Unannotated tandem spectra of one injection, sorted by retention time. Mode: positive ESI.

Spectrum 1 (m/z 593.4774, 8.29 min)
mz <- c(515.3915, 516.3900, 511.4409, 510.4404, 177.1109, 493.4116, 512.4348, 584.9255, 585.4324, 175.1011, 591.4188, 576.9193, 591.3828, 385.3642, 137.0989, 165.1212, 200.1390, 221.1379, 565.2409, 405.3582, 134.0901, 280.2727)
intensity <- c(100, 26, 26, 25, 14, 10, 10, 9, 7, 6, 6, 6, 6, 5, 5, 5, 5, 5, 5, 5, 4, 4)

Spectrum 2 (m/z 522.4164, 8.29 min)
mz <- c(510.8928, 173.1537, 513.3701, 511.3955, 519.4048, 513.8730, 519.9094, 511.8952, 243.1772, 214.1581, 269.7196, 270.2159, 272.2000, 175.1321, 507.3905, 512.3846, 388.2852, 231.1914, 232.2023, 233.1763, 386.3068, 115.1133)
intensity <- c(100, 83, 82, 74, 62, 50, 50, 47, 39, 18, 18, 18, 18, 17, 17, 17, 16, 15, 15, 15, 15, 15)

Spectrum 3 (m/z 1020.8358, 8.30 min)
mz <- c(231.1961, 173.1531, 289.2386, 233.1744, 115.1102, 175.1353, 1004.7688, 290.2536, 1018.6773, 291.2049, 407.2982, 574.3006, 272.9190, 389.2378, 630.2311, 662.3343, 115.0718, 133.0988, 232.2079, 1018.6040, 279.0923, 404.2862)
intensity <- c(100, 58, 50, 49, 47, 38, 35, 29, 29, 27, 26, 26, 25, 25, 25, 25, 24, 24, 24, 24, 23, 23)

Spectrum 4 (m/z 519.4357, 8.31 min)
mz <- c(510.8893, 511.3930, 513.3717, 511.8918, 117.0913, 115.1112, 173.1534, 513.8719, 272.1964, 327.7591, 514.3806, 289.2385, 231.1930, 298.7388, 214.1561, 233.1761, 175.1323, 481.3675, 516.3957, 249.2047, 517.3427, 116.1149)
intensity <- c(100, 64, 50, 48, 29, 28, 24, 21, 21, 19, 16, 16, 16, 14, 10, 10, 9, 8, 8, 8, 8, 7)

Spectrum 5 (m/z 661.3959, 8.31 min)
mz <- c(541.4046, 142.9390, 581.4029, 659.4730, 481.3470, 337.1056, 625.4615, 361.2622, 497.3817, 557.4121, 101.0614, 317.2487, 542.4075, 582.4938, 221.0718, 353.1570, 237.0756, 286.1312, 147.1109, 269.1711, 386.2351, 392.3428)
intensity <- c(100, 32, 30, 30, 28, 23, 21, 21, 21, 21, 20, 20, 19, 19, 19, 19, 17, 16, 15, 15, 15, 15)

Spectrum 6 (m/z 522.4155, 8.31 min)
mz <- c(511.3940, 513.3693, 519.4060, 510.8894, 173.1539, 513.8681, 115.1117, 511.8915, 231.1964, 519.9045, 301.2144, 514.3718, 117.0931, 185.1330, 232.1988, 243.1776, 272.6990, 272.1978, 298.7399, 269.7232, 214.1545, 241.1990)
intensity <- c(100, 79, 73, 71, 63, 61, 48, 36, 35, 34, 26, 26, 21, 20, 20, 19, 19, 18, 18, 18, 17, 17)

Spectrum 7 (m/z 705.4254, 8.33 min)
mz <- c(365.1365, 586.4354, 585.4360, 239.0834, 366.1362, 283.1111, 361.2735, 539.3756, 409.3332, 603.4344, 309.1314, 581.4073, 142.9377, 662.3956, 126.0630, 702.4000, 625.4307, 225.1636, 587.4202, 243.9410, 308.2658, 261.1391)
intensity <- c(100, 32, 24, 10, 10, 8, 7, 7, 6, 6, 6, 6, 5, 5, 5, 5, 5, 5, 5, 5, 5, 4)

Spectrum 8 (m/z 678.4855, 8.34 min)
mz <- c(365.1367, 598.4891, 337.1057, 599.4926, 366.1418, 600.4897, 603.4436, 338.1049, 581.4578, 675.4396, 676.6003, 117.0680, 227.1068, 307.1706, 183.1042, 191.1807, 201.1104, 377.2113, 137.1011, 209.2321, 674.9706, 200.1136)
intensity <- c(100, 83, 47, 34, 28, 23, 23, 20, 13, 10, 8, 7, 7, 7, 6, 6, 6, 6, 6, 6, 6, 6)

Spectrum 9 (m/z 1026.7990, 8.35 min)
mz <- c(1022.7859, 1023.7789, 1021.7703, 283.2650, 174.1533, 173.1604, 321.2527, 545.3762, 1023.2154, 247.1999, 447.1447, 450.1135, 473.2964, 551.3729, 233.2086, 426.3174, 1006.7802, 1024.7507, 1024.7864, 1025.2042, 913.6554)
intensity <- c(100, 98, 56, 45, 44, 36, 36, 36, 36, 33, 33, 33, 33, 31, 30, 30, 30, 25, 25, 25, 23)

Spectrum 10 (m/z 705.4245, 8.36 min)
mz <- c(365.1360, 585.4298, 586.4370, 366.1387, 587.4304, 142.9375, 195.0600, 703.4989, 163.0794, 237.0759, 585.5372, 604.4587, 309.1274, 625.4921, 177.1168, 283.1077, 295.6936, 405.2940, 703.6369, 362.2451, 151.0335, 243.1169)
intensity <- c(100, 44, 17, 15, 10, 9, 9, 7, 7, 7, 7, 7, 6, 6, 6, 6, 6, 5, 5, 5, 5, 4)

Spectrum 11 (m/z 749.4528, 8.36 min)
mz <- c(629.4618, 630.4603, 648.4719, 173.1535, 298.7365, 142.9361, 231.1950, 649.4695, 743.0519, 645.4490, 631.4698, 733.5454, 309.2838, 746.6528, 233.1757, 650.4772, 115.1114, 647.4767, 198.0880, 239.0807, 241.1964, 266.1070)
intensity <- c(100, 38, 32, 20, 20, 17, 17, 15, 14, 13, 13, 13, 12, 12, 12, 12, 11, 11, 11, 10, 10, 10)

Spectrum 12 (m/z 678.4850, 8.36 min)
mz <- c(365.1359, 598.4874, 337.1037, 366.1421, 599.4911, 603.4445, 338.1086, 581.4640, 385.2351, 367.1379, 259.1252, 105.0438, 278.2690, 299.2881, 600.4891, 676.6053, 604.0546, 109.0674, 117.0702, 133.0895, 164.9780, 205.1198)
intensity <- c(100, 86, 56, 55, 48, 29, 26, 23, 9, 8, 7, 6, 6, 6, 6, 6, 6, 6, 6, 6, 6, 6)

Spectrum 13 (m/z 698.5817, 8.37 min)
mz <- c(603.4415, 604.4418, 267.1751, 619.4233, 647.4500, 695.4957, 337.1127, 657.4767, 345.2321, 355.2896, 105.0315, 321.2527, 395.3491, 673.8708, 181.0839, 251.0818, 309.2810, 513.8047, 607.4506, 659.3847, 687.8832, 153.0586)
intensity <- c(100, 14, 9, 9, 8, 8, 8, 8, 8, 8, 7, 7, 7, 7, 7, 7, 7, 7, 7, 7, 7, 6)

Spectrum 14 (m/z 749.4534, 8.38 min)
mz <- c(629.4637, 630.4618, 648.4759, 647.4660, 649.4709, 239.0860, 173.1515, 272.2001, 747.5653, 231.1942, 115.1113, 309.2752, 631.4634, 233.1734, 287.1526, 537.3781, 337.1032, 232.2018, 309.1333, 747.6451, 430.1851, 241.2129)
intensity <- c(100, 50, 25, 24, 22, 20, 18, 17, 17, 15, 14, 14, 13, 13, 12, 11, 10, 10, 10, 9, 9, 9)

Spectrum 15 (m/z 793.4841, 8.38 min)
mz <- c(673.4909, 692.4941, 674.4847, 689.4868, 239.0843, 337.1071, 691.4922, 705.4185, 693.5055, 714.5452, 245.0851, 675.4874, 629.4626, 643.4717, 265.1124, 293.6835, 451.1182, 470.2392, 477.3495, 146.0590, 202.1212, 309.2720)
intensity <- c(100, 82, 79, 43, 37, 27, 27, 26, 25, 23, 22, 22, 21, 20, 19, 19, 19, 19, 19, 18, 18, 18)

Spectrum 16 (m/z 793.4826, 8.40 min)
mz <- c(673.4846, 692.5007, 674.4914, 693.5107, 791.5453, 675.4807, 689.4818, 691.4973, 423.3752, 675.5014, 449.3239, 790.5558, 367.2118, 569.3892, 790.6816, 238.0797, 264.9279, 207.1381, 337.1043, 589.5471, 791.2210, 173.1701)
intensity <- c(100, 68, 53, 42, 26, 25, 24, 24, 23, 22, 20, 19, 17, 15, 15, 15, 15, 14, 14, 14, 12, 12)

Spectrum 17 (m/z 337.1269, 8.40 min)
mz <- c(321.3123, 154.1527, 303.2991, 105.0683, 225.1487, 177.0904, 212.2078, 296.2821, 167.1445, 184.1685, 179.1734)
intensity <- c(100, 75, 63, 60, 60, 55, 55, 53, 50, 50, 48)

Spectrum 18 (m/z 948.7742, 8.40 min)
mz <- c(133.0873, 191.1432, 868.5940, 945.6340, 288.0952, 327.1776, 211.9877, 269.7227, 397.2412, 787.4115, 221.1392, 413.1288, 433.2462, 517.4348, 173.1465, 174.1185, 219.9965, 454.2782, 535.3383, 605.4924, 625.3690, 676.2216)
intensity <- c(100, 75, 75, 72, 69, 67, 64, 64, 64, 64, 61, 61, 61, 61, 58, 58, 58, 58, 58, 58, 58, 58)

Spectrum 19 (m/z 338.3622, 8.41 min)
mz <- c(321.3143, 303.3017, 254.2447, 322.3132, 149.1330, 268.2617, 282.2775, 139.1159, 240.2335, 111.0803, 109.0986, 184.1700, 226.2189, 191.1781, 140.1160, 311.7455, 227.2178, 198.1871, 163.1502, 170.1512, 221.2309, 239.2438)
intensity <- c(100, 44, 26, 24, 24, 23, 19, 18, 18, 16, 16, 16, 16, 15, 14, 14, 14, 13, 12, 12, 12, 12)

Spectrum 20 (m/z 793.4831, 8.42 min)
mz <- c(673.4829, 674.4896, 692.4946, 243.1230, 693.4930, 419.2453, 714.5383, 555.3533, 789.4045, 613.3996, 145.0300, 217.0897, 387.9014, 107.9656, 327.1381, 337.0946, 514.3866, 158.1077, 351.2279, 271.1449, 776.5121, 179.1389)
intensity <- c(100, 76, 31, 25, 18, 17, 17, 14, 14, 14, 13, 13, 13, 13, 13, 13, 13, 12, 12, 12, 12, 11)

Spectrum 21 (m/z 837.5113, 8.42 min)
mz <- c(717.5064, 736.5304, 718.5048, 757.5618, 251.1733, 515.7132, 309.2768, 378.2510, 142.9378, 212.1730, 269.2494, 285.2373, 367.3300, 405.2782, 221.1393, 231.1850, 243.1219, 291.1472, 405.3102, 618.4523, 763.6428, 281.0388)
intensity <- c(100, 40, 39, 26, 25, 24, 23, 22, 18, 18, 18, 18, 18, 18, 17, 17, 17, 17, 17, 17, 17, 16)

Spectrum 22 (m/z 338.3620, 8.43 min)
mz <- c(321.3125, 303.3013, 170.1559, 322.3154, 137.1292, 305.3164, 142.1237, 111.0846, 139.1482, 240.2284, 165.1665, 212.1994, 121.1014, 184.1698, 124.0842, 167.1422, 139.1155, 237.2186, 128.1084, 155.1393, 196.0898, 171.1641)
intensity <- c(100, 65, 53, 38, 36, 36, 32, 31, 31, 29, 28, 28, 25, 25, 22, 20, 19, 19, 18, 18, 18, 17)

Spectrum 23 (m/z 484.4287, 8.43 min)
mz <- c(211.1337, 193.1229, 175.1114, 133.1022, 99.0445, 212.1383, 147.1158, 468.3616, 105.0704, 151.1084, 141.1151, 131.0857, 125.0618, 119.0513, 119.0903, 142.0816, 95.0508, 104.9685, 195.1360, 213.1415, 112.0927, 122.1077)
intensity <- c(100, 23, 18, 16, 15, 14, 9, 9, 9, 9, 7, 6, 6, 6, 6, 6, 5, 5, 5, 5, 5, 5)

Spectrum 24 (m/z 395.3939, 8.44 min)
mz <- c(145.1012, 105.0702, 173.1319, 123.1183, 159.1161, 107.0856, 199.1468, 133.1012, 157.0999, 255.2113, 289.2845, 131.0851, 144.0930, 241.1945, 147.1188, 161.1332, 135.1164, 247.2453, 187.1466, 227.1812, 195.1227, 275.2712)
intensity <- c(100, 74, 58, 50, 50, 47, 42, 41, 39, 39, 39, 37, 37, 37, 35, 35, 33, 33, 29, 28, 27, 27)

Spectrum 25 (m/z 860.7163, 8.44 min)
mz <- c(844.6334, 843.6384, 521.3047, 857.5819, 178.8862, 291.1983, 312.3005, 117.0854, 459.3352, 702.6835, 121.1036, 228.1270, 544.2491, 702.4990, 125.0895, 177.0932, 338.1031, 514.2787, 169.1231, 233.0875, 364.2843, 425.2798)
intensity <- c(100, 93, 70, 68, 61, 59, 59, 57, 55, 52, 50, 50, 50, 50, 48, 48, 48, 48, 45, 45, 45, 45)

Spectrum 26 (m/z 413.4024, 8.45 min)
mz <- c(395.3678, 396.3705, 117.0700, 173.1338, 411.3597, 159.1154, 397.3741, 133.1005, 177.1270, 213.1655, 353.3244, 273.2226, 231.1768, 259.2097, 105.0723, 129.0699, 239.1797, 255.2175, 147.1148, 130.0770, 131.0851, 161.1314)
intensity <- c(100, 23, 15, 15, 14, 12, 11, 9, 9, 9, 8, 8, 7, 7, 7, 7, 7, 7, 6, 6, 6, 6)

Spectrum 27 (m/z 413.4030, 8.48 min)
mz <- c(395.3651, 411.3613, 159.1170, 396.3707, 119.0850, 145.1008, 177.1271, 301.1392, 273.2208, 179.1788, 105.0726, 125.1294, 397.3653, 93.0707, 147.1181, 191.1425, 353.3205, 144.0953, 187.1519, 199.1481, 130.0769, 213.1638)
intensity <- c(100, 48, 26, 19, 18, 17, 16, 14, 12, 12, 12, 12, 12, 12, 11, 11, 11, 10, 10, 10, 10, 8)

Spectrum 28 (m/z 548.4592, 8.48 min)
mz <- c(540.4133, 539.9125, 173.1533, 542.3887, 540.9167, 231.1953, 542.8954, 298.7363, 327.7557, 269.7241, 347.2850, 270.2281, 133.0988, 115.1109, 233.1740, 117.0935, 243.1671, 533.4665, 349.2633, 301.2100, 277.2178, 292.7201)
intensity <- c(100, 85, 47, 38, 27, 25, 25, 22, 16, 15, 15, 14, 14, 13, 12, 11, 11, 11, 11, 10, 10, 10)

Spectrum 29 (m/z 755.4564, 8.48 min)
mz <- c(365.1346, 366.1409, 753.0688, 291.2151, 115.1107, 752.0852, 676.7335, 269.7124, 272.7121, 365.2257, 313.2462, 717.5122, 117.0949, 172.1356, 299.7211, 368.1497, 751.6360, 183.0962, 213.1182, 214.1556, 339.1932, 339.2371)
intensity <- c(100, 27, 8, 6, 6, 6, 4, 4, 4, 4, 4, 4, 3, 3, 3, 3, 3, 3, 3, 3, 3, 3)

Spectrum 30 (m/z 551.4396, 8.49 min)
mz <- c(548.9241, 540.4128, 548.4276, 539.9095, 173.1524, 549.4269, 540.9153, 542.3896, 543.3885, 233.1777, 295.2268, 231.1945, 541.4081, 214.1555, 117.0909, 289.2360, 542.8934, 115.1089, 269.7216, 272.1983, 549.9228, 543.8925)
intensity <- c(100, 77, 70, 65, 53, 49, 29, 26, 26, 24, 21, 19, 18, 17, 16, 16, 16, 15, 12, 11, 11, 11)

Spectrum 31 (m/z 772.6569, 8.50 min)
mz <- c(755.5884, 416.2502, 756.5917, 283.0387, 503.3095, 149.1313, 117.0917, 133.0861, 264.1323, 321.2100, 365.1392, 533.3802, 757.5883, 162.1354, 465.4055, 195.1191, 447.2793, 567.4456, 768.0276, 153.0906, 253.1496, 439.3633)
intensity <- c(100, 34, 33, 30, 30, 28, 27, 27, 27, 27, 27, 27, 27, 26, 26, 25, 25, 25, 25, 24, 24, 24)

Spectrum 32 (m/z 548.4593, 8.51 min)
mz <- c(539.9129, 540.4156, 173.1537, 542.3902, 540.9151, 542.8948, 115.1111, 231.1947, 269.7206, 543.3931, 233.1741, 298.7363, 174.1576, 295.2307, 301.2175, 327.7588, 241.1974, 270.2221, 531.4025, 117.0897, 243.1736, 251.1928)
intensity <- c(100, 53, 41, 37, 26, 19, 18, 17, 13, 13, 12, 12, 11, 10, 8, 7, 7, 7, 7, 6, 6, 5)

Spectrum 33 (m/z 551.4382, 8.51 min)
mz <- c(548.4268, 540.4138, 539.9102, 548.9302, 173.1537, 549.4280, 542.3914, 542.8934, 540.9138, 272.1982, 295.2271, 549.9318, 543.3876, 117.0899, 231.1956, 214.1566, 277.2169, 115.1107, 269.7200, 270.2202, 301.2171, 233.1742)
intensity <- c(100, 82, 80, 80, 71, 69, 53, 34, 31, 31, 24, 24, 24, 23, 21, 18, 18, 16, 16, 16, 16, 15)

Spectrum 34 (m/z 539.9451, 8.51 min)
mz <- c(173.1529, 233.1747, 231.1974, 241.2001, 115.1113, 298.7391, 214.1533, 301.2239, 269.7219, 309.2267, 185.1355, 243.1733, 212.1745, 270.2248, 291.2119, 234.1815, 117.0930, 251.1866, 347.2704, 175.1360, 289.2362, 538.4393)
intensity <- c(100, 50, 48, 39, 34, 29, 27, 27, 26, 26, 24, 24, 21, 20, 20, 19, 16, 16, 15, 14, 14, 14)

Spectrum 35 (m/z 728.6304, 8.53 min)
mz <- c(711.5662, 712.5576, 227.1284, 337.1024, 453.2483, 726.5107, 385.3528, 365.1311, 177.1127, 341.3446, 302.2118, 713.5646, 221.1381, 103.0746, 395.3814, 521.3850, 641.4516, 123.0852, 133.0863, 261.8402, 265.1662, 271.2271)
intensity <- c(100, 90, 65, 63, 63, 42, 39, 37, 36, 36, 33, 33, 29, 28, 28, 28, 28, 27, 27, 27, 27, 27)

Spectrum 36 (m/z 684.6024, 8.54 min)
mz <- c(667.5363, 668.5381, 341.3419, 133.0865, 265.1641, 681.5721, 385.3708, 415.2493, 665.5414, 241.1451, 365.1305, 386.3697, 416.2551, 177.1181, 115.1081, 407.3663, 293.2136, 109.1019, 121.1561, 423.8296, 173.1571, 95.0868)
intensity <- c(100, 36, 32, 27, 25, 21, 20, 18, 18, 17, 17, 17, 17, 15, 13, 13, 12, 12, 12, 12, 11, 11)

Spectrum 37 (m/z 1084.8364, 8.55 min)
mz <- c(1081.8346, 1079.8063, 1080.8207, 1082.7438, 142.9402, 173.1571, 362.2644, 512.4001, 167.0815, 1019.6706, 426.3054, 660.8821, 666.9116, 893.5965, 904.3923, 819.3457, 1082.7996, 1081.7740)
intensity <- c(100, 78, 78, 47, 42, 41, 39, 39, 37, 37, 36, 34, 34, 34, 34, 32, 32, 29)

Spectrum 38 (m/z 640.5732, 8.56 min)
mz <- c(623.5091, 624.5110, 221.1365, 177.1102, 624.5715, 385.3597, 371.2285, 625.5142, 638.5236, 309.2772, 325.2655, 342.3398, 365.1384, 624.4495, 133.0871, 173.1579, 205.1484, 347.2782, 101.0939, 211.0913, 109.0633, 205.2036)
intensity <- c(100, 39, 21, 15, 13, 12, 11, 11, 11, 11, 10, 10, 10, 10, 9, 9, 9, 9, 8, 8, 8, 8)

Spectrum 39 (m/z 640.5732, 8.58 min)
mz <- c(623.5100, 624.5166, 133.0864, 117.0897, 625.5212, 313.2745, 371.2300, 265.1626, 424.3578, 638.5464, 177.1112, 625.4633, 607.4369, 423.3566, 386.8098, 277.1726, 327.7607, 302.1909, 367.2099, 465.3416, 101.0979, 262.8320)
intensity <- c(100, 55, 22, 18, 16, 14, 13, 11, 11, 11, 11, 11, 10, 10, 9, 8, 8, 8, 8, 8, 8, 8)

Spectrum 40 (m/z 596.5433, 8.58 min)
mz <- c(579.4808, 580.4873, 327.1990, 386.3660, 221.1362, 177.1151, 253.2922, 309.1974, 385.3573, 341.3377, 342.3377, 109.1019, 315.1600, 180.1302, 133.0848, 579.3433, 291.7312, 453.3509, 580.2625, 173.1545, 269.2504, 298.2499)
intensity <- c(100, 55, 23, 15, 14, 13, 13, 12, 12, 12, 11, 11, 10, 10, 10, 9, 9, 9, 9, 9, 9, 9)

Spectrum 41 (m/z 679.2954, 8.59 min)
mz <- c(365.1356, 337.1044, 338.1072, 283.2600, 366.1391, 676.6162, 677.5112, 373.1911, 645.5344, 358.2944, 677.5947, 343.8855, 269.7129, 263.2673, 284.2679, 307.2371, 463.0156, 99.0414, 189.1612, 285.2711, 415.8126, 117.0918)
intensity <- c(100, 41, 20, 19, 13, 8, 8, 5, 5, 5, 5, 4, 4, 4, 4, 4, 4, 4, 4, 4, 4, 4)

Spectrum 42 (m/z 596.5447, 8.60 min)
mz <- c(579.4850, 580.4900, 385.3651, 327.2020, 177.1100, 133.0858, 341.3416, 594.4502, 253.2908, 581.4865, 283.1711, 309.1959, 134.0893, 221.1367, 297.3090, 491.4205, 265.1688, 577.4929, 131.0743, 189.1174, 171.1199, 409.9950)
intensity <- c(100, 33, 19, 17, 15, 11, 10, 8, 7, 7, 6, 6, 6, 6, 6, 6, 6, 5, 5, 4, 4, 4)

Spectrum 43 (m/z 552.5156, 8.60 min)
mz <- c(535.4564, 536.4545, 283.1740, 550.6331, 185.1357, 297.3202, 243.1824, 177.1058, 205.1713, 550.9067, 109.0966, 174.1632, 296.3302, 456.8161, 116.1171, 173.1179, 243.7363, 254.2487, 341.3380, 437.3448, 550.4355, 137.0966)
intensity <- c(100, 30, 15, 12, 12, 12, 11, 11, 10, 10, 9, 9, 9, 9, 9, 9, 9, 9, 9, 9, 9, 8)

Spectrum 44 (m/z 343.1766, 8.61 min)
mz <- c(163.0755, 105.0331, 164.0787, 104.9930, 269.1680, 165.0727, 106.0352, 252.1638, 309.1848, 167.1072, 341.2670, 341.3611)
intensity <- c(100, 44, 17, 9, 9, 8, 8, 7, 7, 7, 6, 5)

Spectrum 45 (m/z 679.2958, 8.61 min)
mz <- c(365.1355, 337.1033, 366.1378, 677.6180, 676.6146, 284.2724, 338.1078, 227.1964, 283.2648, 233.1300, 337.2145, 675.4391, 677.4694, 380.8153, 183.0990, 218.9187, 367.1468, 385.2369, 213.1096, 243.1779, 292.2204, 347.1636)
intensity <- c(100, 51, 40, 13, 11, 9, 8, 7, 6, 6, 6, 6, 5, 5, 5, 4, 4, 4, 4, 4, 4, 4)

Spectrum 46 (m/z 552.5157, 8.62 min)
mz <- c(535.4559, 536.4565, 283.1767, 177.1111, 133.0860, 265.1642, 341.3406, 537.4589, 385.3688, 342.3410, 231.2001, 491.4438, 240.1519, 139.1528, 157.1217, 301.2272, 429.4040, 541.3954, 283.2563, 518.9647, 210.1881, 550.8925)
intensity <- c(100, 48, 18, 14, 13, 11, 9, 6, 6, 5, 5, 5, 5, 4, 4, 4, 4, 4, 4, 4, 4, 4)

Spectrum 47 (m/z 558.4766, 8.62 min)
mz <- c(238.1380, 309.2546, 191.1488, 193.1220, 205.1228, 365.1802, 556.4550, 112.0905, 361.1790, 219.1334, 137.0547, 227.0980, 255.2323, 475.3752, 532.3524, 555.4286, 556.5327)
intensity <- c(100, 83, 79, 79, 79, 79, 79, 72, 72, 69, 66, 66, 66, 66, 66, 62, 52)

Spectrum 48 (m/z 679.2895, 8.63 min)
mz <- c(365.1356, 337.1027, 366.1392, 677.4609, 676.4866, 367.1391, 338.1096, 283.2603, 676.6071, 335.7782, 675.4949, 95.0907, 127.0818, 149.0926, 301.2238, 399.2251, 664.1212, 345.1991, 155.0650, 167.0814, 171.1380, 276.9872)
intensity <- c(100, 70, 38, 13, 10, 10, 10, 8, 7, 6, 6, 5, 5, 5, 5, 5, 5, 5, 5, 5, 5, 5)

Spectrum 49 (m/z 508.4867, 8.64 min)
mz <- c(491.4299, 492.4320, 239.1469, 133.0847, 493.4301, 240.1565, 341.3457, 177.1151, 342.3438, 141.1629, 221.1373, 403.3722, 494.4297, 133.0552, 151.0957, 506.3885, 178.1185, 365.1346, 490.7124, 193.1192, 195.1181, 237.9571)
intensity <- c(100, 37, 30, 11, 9, 7, 5, 5, 4, 4, 4, 3, 3, 3, 3, 3, 3, 3, 3, 2, 2, 2)

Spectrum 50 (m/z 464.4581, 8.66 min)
mz <- c(447.4037, 195.1222, 448.4070, 133.0861, 449.4149, 177.1124, 111.1160, 183.2146, 253.2875, 141.1637, 341.3418, 89.0591, 151.0954, 111.1306, 140.1513, 255.2767, 311.2893, 343.3583, 385.3822, 169.1993, 205.1370, 283.2362)
intensity <- c(100, 35, 34, 20, 15, 10, 6, 5, 5, 5, 4, 4, 4, 3, 3, 3, 3, 3, 3, 3, 3, 3)

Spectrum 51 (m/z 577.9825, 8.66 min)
mz <- c(569.4372, 568.9368, 569.9358, 571.4060, 173.1512, 115.1122, 269.7213, 575.4127, 270.2192, 272.2012, 289.2358, 117.0917, 301.7209, 356.7815, 233.1746, 570.4412, 227.2119, 313.1970, 151.1168, 571.9083, 185.1343, 298.7401)
intensity <- c(100, 61, 45, 37, 36, 27, 21, 21, 20, 18, 18, 18, 18, 18, 17, 17, 16, 15, 15, 14, 13, 12)

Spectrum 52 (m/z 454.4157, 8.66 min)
mz <- c(436.3770, 437.3799, 196.1362, 111.0472, 253.1022, 96.0879, 180.1115, 397.3863, 109.0633, 325.2278, 112.0779, 154.1207, 173.9638, 239.0686, 239.1485, 406.3612, 135.0785, 137.0926, 95.0500, 153.1251, 161.0978, 168.1393)
intensity <- c(100, 37, 12, 12, 7, 7, 7, 7, 6, 6, 6, 6, 6, 6, 6, 6, 6, 6, 5, 5, 5, 5)

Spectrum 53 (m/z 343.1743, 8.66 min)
mz <- c(163.0762, 105.0335, 341.3664, 164.0800, 340.3624, 149.1338, 257.1799, 225.8921, 296.1213, 106.0386, 161.0966, 311.0824)
intensity <- c(100, 43, 20, 16, 10, 7, 7, 7, 7, 6, 6, 6)

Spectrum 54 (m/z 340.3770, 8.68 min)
mz <- c(338.1078, 163.0744, 105.0330, 157.8502, 257.2468, 255.9346, 317.1501, 133.0827, 338.8124, 337.1099)
intensity <- c(100, 89, 64, 13, 13, 11, 11, 11, 10, 8)

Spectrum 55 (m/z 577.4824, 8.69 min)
mz <- c(568.9328, 569.4344, 173.1545, 571.4094, 569.9343, 115.1115, 269.7206, 571.9128, 231.1951, 356.7841, 175.1314, 117.0906, 298.7416, 327.7577, 174.1566, 572.4167, 214.1576, 570.4352, 337.1028, 233.1732, 328.2629, 575.4379)
intensity <- c(100, 55, 28, 27, 27, 20, 20, 17, 16, 12, 12, 10, 9, 9, 9, 9, 8, 8, 6, 6, 6, 5)

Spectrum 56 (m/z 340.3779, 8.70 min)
mz <- c(163.0751, 338.1078, 105.0334, 179.1814, 119.8878, 196.0422, 99.0492, 306.2513, 338.3492)
intensity <- c(100, 74, 41, 15, 13, 13, 12, 12, 11)

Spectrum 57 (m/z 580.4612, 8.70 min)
mz <- c(577.9484, 577.4464, 578.4500, 569.4351, 568.9340, 173.1532, 569.9351, 231.1968, 571.4080, 578.9485, 115.1115, 117.0903, 571.9126, 572.4156, 243.1797, 570.4409, 299.2399, 298.7415, 214.1524, 233.1736, 269.7174, 272.1978)
intensity <- c(100, 54, 53, 51, 40, 33, 27, 27, 16, 14, 13, 13, 13, 12, 12, 11, 9, 9, 9, 9, 7, 6)

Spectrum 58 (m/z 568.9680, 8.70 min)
mz <- c(173.1535, 269.7170, 298.7410, 231.1958, 115.1117, 117.0935, 241.1980, 327.7590, 175.1333, 233.1753, 388.2733, 232.1998, 299.2408, 134.1168, 214.1555, 308.2425, 301.2151, 174.1586, 289.2386, 369.2690, 212.1787, 302.2079)
intensity <- c(100, 55, 46, 42, 35, 33, 32, 31, 24, 23, 23, 22, 22, 21, 21, 20, 18, 17, 16, 16, 15, 15)

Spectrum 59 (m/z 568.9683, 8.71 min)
mz <- c(173.1527, 269.7192, 115.1120, 117.0913, 231.1956, 233.1740, 289.2370, 299.2349, 243.1714, 214.1537, 328.2624, 241.1976, 301.2120, 250.2007, 175.1354, 330.2391, 272.1967, 567.4415, 292.2101, 327.7618, 496.3785, 480.3926)
intensity <- c(100, 67, 66, 62, 54, 48, 38, 33, 32, 31, 30, 27, 23, 22, 22, 22, 20, 19, 17, 17, 17, 16)

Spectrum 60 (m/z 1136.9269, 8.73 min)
mz <- c(772.6582, 1120.8304, 1119.8450, 1122.6949, 428.9203, 581.4557, 691.3038, 148.0772, 572.2729, 880.9468, 173.1510, 207.1096, 819.1808, 429.2827)
intensity <- c(100, 100, 96, 96, 92, 92, 92, 88, 88, 88, 83, 83, 83, 79)

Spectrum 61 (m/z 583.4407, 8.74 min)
mz <- c(580.4254, 580.9275, 579.9256, 581.4290, 173.1517, 571.4172, 572.4111, 571.9180, 214.1591, 115.1114, 581.9264, 330.2386, 301.2185, 117.0903, 551.4731, 243.1787, 231.1958, 295.2280, 572.9114, 173.1164, 293.2138, 429.2870)
intensity <- c(100, 90, 53, 26, 21, 17, 16, 15, 10, 10, 9, 8, 8, 7, 7, 7, 7, 7, 7, 6, 6, 6)

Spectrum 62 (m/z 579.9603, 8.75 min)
mz <- c(577.4482, 577.9490, 568.9348, 569.4355, 173.1529, 578.4510, 569.9355, 571.4134, 231.1951, 571.9110, 117.0914, 115.1112, 243.1745, 269.7199, 298.7402, 289.2419, 270.2203, 570.4354, 233.1763, 356.7849, 301.2215, 572.4158)
intensity <- c(100, 87, 45, 32, 32, 23, 19, 17, 14, 13, 12, 12, 10, 10, 8, 7, 7, 6, 6, 5, 5, 5)

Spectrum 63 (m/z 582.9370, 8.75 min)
mz <- c(580.4274, 579.9259, 580.9290, 581.4329, 571.9089, 272.1940, 301.2177, 214.1540, 571.4084, 572.4144, 233.1762, 173.1532, 243.1779, 566.5186, 505.3394, 231.1988, 573.4099, 117.0910, 572.9119, 116.1120, 579.4113, 109.0986)
intensity <- c(100, 83, 35, 17, 12, 12, 9, 7, 7, 6, 5, 5, 5, 5, 4, 4, 4, 4, 3, 3, 3, 2)

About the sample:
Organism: Homo sapiens
Acquired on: maXis
This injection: material: skin swab
Data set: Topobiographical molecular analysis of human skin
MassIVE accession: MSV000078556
